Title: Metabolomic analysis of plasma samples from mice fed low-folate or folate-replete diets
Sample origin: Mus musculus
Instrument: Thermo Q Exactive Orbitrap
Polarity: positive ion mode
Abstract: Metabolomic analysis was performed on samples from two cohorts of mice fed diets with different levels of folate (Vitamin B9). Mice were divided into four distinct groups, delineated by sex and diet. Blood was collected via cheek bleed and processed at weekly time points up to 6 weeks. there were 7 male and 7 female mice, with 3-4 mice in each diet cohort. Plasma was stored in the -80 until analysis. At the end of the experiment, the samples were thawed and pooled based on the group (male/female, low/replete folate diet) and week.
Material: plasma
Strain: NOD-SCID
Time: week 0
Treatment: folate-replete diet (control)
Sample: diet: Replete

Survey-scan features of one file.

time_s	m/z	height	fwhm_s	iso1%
87	111.092	1.9e5	6	-
87	147.984	1.1e5	87	-
91	600.507	3.8e5	5	-
91	625.518	3.7e5	10	-
91	836.543	2.3e5	6	-
92	887.562	1.1e6	7	47
92	599.503	5.9e5	12	-
92	876.557	5.0e5	10	-
92	603.535	4.5e5	9	44
92	575.503	3.3e5	9	-
92	887.407	2.6e5	5	-
92	100.265	2.4e5	7	-
92	903.576	2.3e5	6	-
92	880.585	1.9e5	6	-
92	100.377	1.5e5	7	-
93	636.478	5.4e5	10	68
93	682.538	5.1e5	17	63
93	852.555	2.9e5	6	-
93	860.539	2.5e5	6	-
93	371.101	2.3e5	8	-
93	676.301	2.3e5	5	-
93	879.573	1.7e5	6	-
94	792.551	1.1e6	14	-
94	674.286	8.3e5	9	-
94	665.498	5.7e5	8	60
94	87.397	5.4e5	14	-
94	766.535	5.0e5	24	-
94	759.513	4.7e5	9	-
94	430.380	4.5e5	20	-
94	654.331	4.3e5	7	-
94	578.438	4.2e5	7	-
94	635.543	3.5e5	14	-
94	658.291	2.9e5	10	-
94	765.558	2.5e5	8	-
94	85.841	2.0e5	6	-
96	745.556	1.1e6	21	-
96	790.572	9.9e5	18	-
96	89.842	9.7e5	10	-
96	730.538	9.1e5	14	-
96	858.584	7.8e5	7	56
96	882.583	6.0e5	14	50
96	748.525	4.6e5	17	-
96	84.060	4.2e5	13	-
96	607.458	3.8e5	7	-
96	723.541	3.6e5	7	-
96	894.599	3.0e5	8	-
96	750.540	3.0e5	12	-
96	877.562	3.0e5	12	-
96	694.519	2.9e5	8	81
97	818.604	1.0e6	14	-
97	764.520	9.7e5	17	58
97	759.642	7.8e5	10	-
97	794.566	7.3e5	16	-
97	89.728	6.6e5	16	-
97	828.550	6.1e5	16	60
97	92.508	4.4e5	10	-
97	862.628	4.2e5	14	-
97	778.535	3.8e5	16	-
97	656.524	3.7e5	17	-
97	658.540	3.6e5	7	-
97	92.842	2.5e5	8	-
97	755.541	2.5e5	8	-
97	84.507	2.3e5	9	-
97	672.271	2.1e5	9	-
97	195.641	1.5e5	8	-
98	746.567	1.1e6	16	49
98	759.499	8.2e5	16	-
98	84.620	7.9e5	8	-
98	828.609	7.4e5	13	-
98	92.844	6.7e5	15	-
98	860.604	6.2e5	12	-
98	793.555	5.9e5	8	-
98	422.806	4.9e5	20	39
98	92.731	4.6e5	28	-
98	740.522	4.5e5	17	-
98	752.558	4.3e5	17	-
98	90.290	4.1e5	7	-
98	826.593	4.1e5	7	-
98	742.538	3.3e5	18	-
98	818.568	3.2e5	12	-
98	86.726	2.8e5	7	-
98	189.892	2.4e5	15	-
98	92.507	2.1e5	13	-
99	678.469	1.1e6	17	50
99	86.727	7.7e5	15	-
99	746.602	6.4e5	26	72
99	636.555	5.6e5	26	-
99	89.953	5.4e5	12	-
99	189.641	4.9e5	20	-
99	856.571	4.8e5	14	-
99	226.180	4.5e5	14	-
99	684.200	3.5e5	9	-
99	244.191	3.5e5	10	-
99	92.620	2.5e5	10	-
100	312.326	1.1e6	15	-
100	86.950	8.9e5	15	-
100	822.597	8.8e5	16	57
100	90.177	8.1e5	13	-
100	742.573	7.4e5	18	55
100	338.341	6.7e5	15	-
100	791.576	5.2e5	15	-
100	769.555	5.1e5	15	-
100	87.061	4.6e5	22	-
100	848.613	4.1e5	16	-
100	84.060	3.6e5	10	-
100	855.627	3.2e5	12	-
100	85.841	3.0e5	8	-
100	781.590	3.0e5	10	-
100	435.814	2.9e5	13	-
100	90.176	2.9e5	10	-
100	90.401	2.5e5	22	-
101	355.284	1.1e6	10	20
101	744.589	9.6e5	23	47
101	315.174	8.0e5	11	-
101	770.601	6.4e5	20	51
101	337.274	6.3e5	18	-
101	819.607	6.0e5	17	-
101	674.437	6.0e5	18	-
101	87.622	5.2e5	16	-
101	429.372	5.0e5	13	-
101	421.317	4.9e5	15	-
101	795.571	4.4e5	21	-
101	689.557	4.2e5	24	-
101	764.556	3.8e5	16	-
101	351.289	3.6e5	13	-
101	84.618	3.3e5	13	-
101	223.064	3.0e5	15	-
101	684.553	2.9e5	14	-
101	718.572	2.4e5	7	-
101	196.649	2.1e5	9	-
102	561.535	1.0e6	13	43
102	795.607	9.3e5	20	60
102	327.231	5.2e5	11	-
102	90.290	4.2e5	10	-
102	89.953	3.7e5	13	-
102	123.117	3.5e5	7	-
102	740.555	3.3e5	11	-
104	590.382	1.1e6	24	-
104	295.226	7.9e5	9	-
104	297.242	6.0e5	15	-
104	415.211	6.0e5	15	-
104	824.613	5.6e5	23	-
104	281.247	4.7e5	9	-
104	387.193	4.6e5	11	-
104	580.433	3.9e5	14	-
104	247.242	3.8e5	9	-
104	85.842	3.4e5	14	-
104	92.508	3.3e5	7	-
105	329.005	1.1e6	11	-
105	453.368	1.0e6	10	-
105	321.242	9.7e5	14	-
105	327.008	9.0e5	14	-
105	331.190	8.6e5	9	-
105	245.226	8.0e5	10	-
105	820.619	6.8e5	20	47
105	284.294	6.4e5	14	-
105	551.391	6.3e5	21	-
105	296.185	6.3e5	11	-
105	392.254	6.3e5	14	-
105	854.623	5.9e5	20	-
105	301.216	4.5e5	11	-
105	672.409	4.1e5	7	-
105	287.237	4.0e5	9	-
105	135.117	3.5e5	16	-
105	298.274	3.4e5	7	-
105	313.321	3.4e5	7	-
105	316.177	3.1e5	9	-
105	103.955	3.0e5	8	-
105	527.996	2.4e5	6	-
105	95.085	2.2e5	10	-
106	278.248	1.1e6	16	-
106	277.216	1.1e6	13	-
106	303.232	1.0e6	10	-
106	571.359	9.5e5	20	-
106	811.666	7.9e5	34	45
106	299.258	5.9e5	13	-
106	634.539	5.8e5	25	-
106	299.139	5.3e5	11	-
106	361.200	4.6e5	11	-
106	117.070	4.3e5	21	-
106	694.420	3.8e5	9	-
106	84.506	3.6e5	31	-
106	367.284	2.9e5	21	-
106	78.174	2.9e5	13	-
106	86.839	2.1e5	7	-
106	149.132	2.1e5	10	-
107	281.175	9.4e5	11	-
107	296.258	5.3e5	22	-
107	628.381	5.1e5	8	-
107	650.396	4.3e5	22	-
107	839.631	4.2e5	20	-
107	236.222	4.0e5	10	-
107	401.345	3.9e5	20	-
107	271.227	3.2e5	7	-
108	426.357	1.0e6	20	-
108	265.180	9.6e5	8	-
108	572.371	4.9e5	18	-
108	520.032	4.5e5	9	-
108	510.391	3.9e5	13	-
108	166.026	2.8e5	28	-
109	305.247	4.6e5	18	-
109	118.065	4.4e5	25	-
109	87.173	3.8e5	23	-
110	193.122	9.2e5	8	-
110	536.371	7.9e5	11	-
110	539.390	7.7e5	24	-
110	189.149	6.0e5	11	-
110	124.083	5.6e5	24	-
110	130.083	5.5e5	22	-
110	520.021	5.3e5	20	-
110	98.984	4.8e5	21	-
110	608.464	4.8e5	17	-
110	249.185	4.5e5	16	-
110	86.095	3.8e5	24	-
110	82.065	3.1e5	7	-
110	309.227	3.0e5	7	-
110	172.170	2.8e5	16	-
112	502.331	8.9e5	9	36
112	239.128	8.9e5	10	-
112	80.049	7.6e5	7	-
112	242.175	6.1e5	7	-
112	211.169	6.1e5	16	-
112	71.072	5.2e5	16	-
112	317.211	5.1e5	15	-
112	275.112	5.0e5	9	-
112	566.321	4.4e5	23	-
112	479.333	4.3e5	9	-
112	211.133	3.7e5	13	-
112	694.923	3.5e5	16	-
112	594.377	3.2e5	13	-
112	87.623	2.7e5	9	-
113	97.101	8.0e5	8	-
113	251.128	5.9e5	8	-
113	101.096	4.7e5	9	-
113	84.620	4.5e5	9	-
113	151.112	4.5e5	16	-
113	195.138	3.2e5	26	-
113	524.688	3.1e5	15	-
113	71.073	3.0e5	17	-
114	158.154	1.1e6	11	-
114	506.359	8.4e5	11	-
114	266.139	8.0e5	8	-
114	263.164	4.9e5	14	-
114	538.424	4.2e5	26	-
114	272.186	4.0e5	10	-
114	192.138	3.8e5	13	-
114	124.334	1.9e5	11	-
115	508.376	7.8e5	20	-
115	608.386	5.5e5	14	-
115	193.159	4.6e5	25	-
115	175.133	3.1e5	6	-
116	214.180	9.2e5	13	-
116	163.133	9.2e5	8	-
116	266.186	8.4e5	9	-
116	424.342	7.9e5	16	-
116	480.344	7.8e5	21	-
116	217.107	7.5e5	6	-
116	496.042	6.2e5	16	-
116	104.105	5.9e5	23	-
116	398.326	5.4e5	13	-
116	135.080	5.0e5	13	-
116	87.287	4.7e5	9	-
116	104.107	4.6e5	20	-
116	272.222	4.6e5	10	-
116	277.201	4.4e5	14	-
116	221.153	4.4e5	11	-
116	123.080	4.4e5	16	-
116	500.277	4.0e5	17	-
116	166.063	4.0e5	23	-
116	323.058	3.7e5	8	-
116	211.097	3.1e5	6	-
116	313.175	2.4e5	7	-
117	400.341	1.1e6	20	-
117	564.358	1.1e6	9	35
117	372.311	9.9e5	15	-
117	478.330	9.6e5	14	-
117	225.112	7.1e5	8	-
117	496.631	7.1e5	25	-
117	200.165	5.5e5	7	-
117	197.154	5.4e5	11	-
117	520.651	5.4e5	22	-
117	259.190	3.8e5	9	-
117	165.091	3.2e5	9	-
117	225.149	3.1e5	6	-
117	175.148	2.9e5	22	-
117	285.094	2.4e5	9	-
118	540.366	7.2e5	15	-
118	87.063	4.3e5	9	-
118	186.149	3.5e5	10	-
118	258.110	3.3e5	17	-
118	137.096	3.0e5	8	-
118	454.329	2.5e5	9	-
120	89.060	1.1e6	66	-
120	235.133	7.8e5	9	-
120	814.686	5.9e5	67	-
120	496.056	3.7e5	9	-
120	240.196	3.1e5	7	-
120	795.607	2.8e5	6	-
120	283.190	2.5e5	9	-
120	190.050	2.3e5	5	-
121	237.170	4.1e5	5	-
121	271.060	3.7e5	7	-
121	797.586	3.3e5	17	-
121	103.955	2.4e5	5	-
122	166.144	1.0e6	6	-
122	394.185	7.1e5	8	-
122	155.107	6.4e5	12	-
122	368.279	5.3e5	14	-
122	415.254	5.2e5	12	-
122	483.363	4.0e5	20	-
123	347.223	9.6e5	15	-
123	179.128	7.3e5	7	-
123	209.154	5.8e5	13	-
123	303.692	4.4e5	15	-
123	342.263	4.4e5	12	-
123	552.330	4.4e5	18	-
123	84.620	3.2e5	14	-
123	775.601	2.6e5	16	-
124	163.148	9.9e5	8	-
124	255.065	9.6e5	8	-
124	181.159	7.3e5	9	-
124	344.279	6.5e5	12	-
124	469.312	6.0e5	24	-
124	213.148	5.9e5	6	-
124	227.164	4.0e5	6	-
124	173.133	3.7e5	7	-
124	200.128	3.6e5	6	-
124	183.102	3.3e5	15	-
124	386.289	3.2e5	5	-
124	208.133	2.8e5	14	-
124	211.144	2.6e5	8	-
124	138.128	2.6e5	7	-
125	135.094	8.4e5	5	-
125	343.295	5.4e5	13	-
125	253.154	5.3e5	9	-
125	266.173	5.1e5	7	-
125	245.175	4.1e5	8	-
125	124.112	3.7e5	7	-
125	299.139	3.3e5	14	-
125	772.617	2.4e5	15	-
125	81.070	2.2e5	16	-
127	593.333	6.2e5	8	-
127	410.181	4.9e5	10	-
127	86.060	4.4e5	13	-
127	384.274	3.0e5	9	-
127	89.082	2.5e5	7	-
128	158.118	9.4e5	8	-
128	277.181	9.0e5	6	-
128	107.070	8.6e5	8	-
128	83.060	8.5e5	17	-
128	506.351	2.7e5	8	-
128	348.225	2.3e5	13	-
129	157.084	9.3e5	6	-
129	462.267	5.9e5	10	-
129	281.149	4.9e5	8	-
129	328.248	3.4e5	12	-
129	496.639	3.1e5	14	-
129	384.222	3.0e5	14	-
129	115.075	2.9e5	10	-
129	232.097	2.8e5	8	-
129	731.426	2.1e5	14	-
130	314.232	8.9e5	7	-
130	134.096	7.9e5	5	-
130	290.232	7.2e5	6	-
130	358.259	5.8e5	8	-
130	270.170	5.3e5	5	-
130	316.248	3.9e5	8	-
130	221.138	3.7e5	6	-
130	135.117	3.6e5	14	-
130	197.128	3.4e5	10	-
130	180.102	3.1e5	6	-
130	161.098	2.8e5	6	-
130	223.133	2.5e5	7	-
130	228.159	2.5e5	10	-
130	195.102	2.5e5	14	-
130	135.081	2.4e5	9	-
130	702.561	2.1e5	13	-
130	225.149	2.0e5	10	-
131	226.144	1.1e6	5	-
131	288.217	9.7e5	5	-
131	202.107	9.7e5	3	-
131	440.240	9.3e5	6	-
131	184.170	9.3e5	14	-
131	373.273	8.0e5	5	-
131	251.128	7.4e5	6	-
131	192.160	6.5e5	7	-
131	165.114	6.3e5	259	-
131	355.262	6.3e5	5	-
131	106.086	5.6e5	12	-
131	269.139	5.4e5	5	-
131	128.107	5.1e5	7	-
131	209.129	5.1e5	3	-
131	382.271	4.9e5	7	-
131	619.162	4.8e5	12	-
131	182.129	4.5e5	14	-
131	123.117	4.1e5	5	-
131	265.164	4.1e5	5	-
131	274.183	4.0e5	7	-
131	216.159	3.8e5	5	-
131	188.128	3.3e5	5	-
